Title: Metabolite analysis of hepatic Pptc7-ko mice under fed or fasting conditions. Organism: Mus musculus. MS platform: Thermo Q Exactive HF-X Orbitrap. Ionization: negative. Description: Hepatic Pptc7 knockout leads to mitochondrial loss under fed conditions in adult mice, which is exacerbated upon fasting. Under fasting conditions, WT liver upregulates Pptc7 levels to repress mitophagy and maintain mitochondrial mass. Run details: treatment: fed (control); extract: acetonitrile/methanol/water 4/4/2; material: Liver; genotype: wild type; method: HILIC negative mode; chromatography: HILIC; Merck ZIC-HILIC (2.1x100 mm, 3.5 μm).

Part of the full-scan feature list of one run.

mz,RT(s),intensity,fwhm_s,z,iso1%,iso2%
91.029,212,1.1e6,9,-,-,-
209.066,213,5.9e5,22,-,-,-
115.039,215,2.2e6,5,-,-,-
112.051,215,1.9e6,8,-,-,-
305.023,215,1.5e6,148,-,-,-
255.088,215,7.1e5,20,-,-,-
85.003,218,2.2e6,29,-,-,-
115.039,218,2.1e6,8,-,-,-
123.901,218,1.5e6,35,-,-,-
631.349,220,5.9e5,32,-,-,-
516.288,220,3.2e6,29,-,-,-
337.236,220,9.2e5,91,1,25,-
164.057,221,8.0e5,22,-,-,-
215.023,221,5.4e5,19,-,-,-
96.959,221,7.0e5,16,-,-,-
222.026,221,6.7e5,40,-,-,-
142.981,221,5.9e5,15,-,-,-
91.029,222,1.1e6,3,-,-,-
142.019,224,2.6e6,266,-,-,-
135.970,224,2.9e6,18,-,-,-
332.073,227,6.1e5,23,-,-,-
150.904,228,9.9e5,3,-,-,-
154.875,228,6.5e5,14,-,-,-
233.153,228,5.7e5,5,-,-,-
141.124,228,5.7e5,13,-,-,-
140.907,228,5.6e5,7,-,-,-
155.125,228,5.6e5,4,-,-,-
232.693,228,5.5e5,14,-,-,-
515.033,228,5.4e5,6,-,-,-
263.023,228,5.4e5,16,-,-,-
516.288,229,3.7e6,20,-,-,-
151.145,229,1.0e6,3,-,-,-
93.008,229,1.4e6,61,-,-,-
91.029,229,1.1e6,5,-,-,-
108.019,232,1.9e6,8,-,-,-
137.035,233,1.5e6,31,-,-,-
151.060,233,5.9e5,11,-,-,-
270.125,233,5.7e5,12,-,-,-
124.001,234,2.3e6,31,-,-,-
117.045,234,3.2e6,13,1,10,-
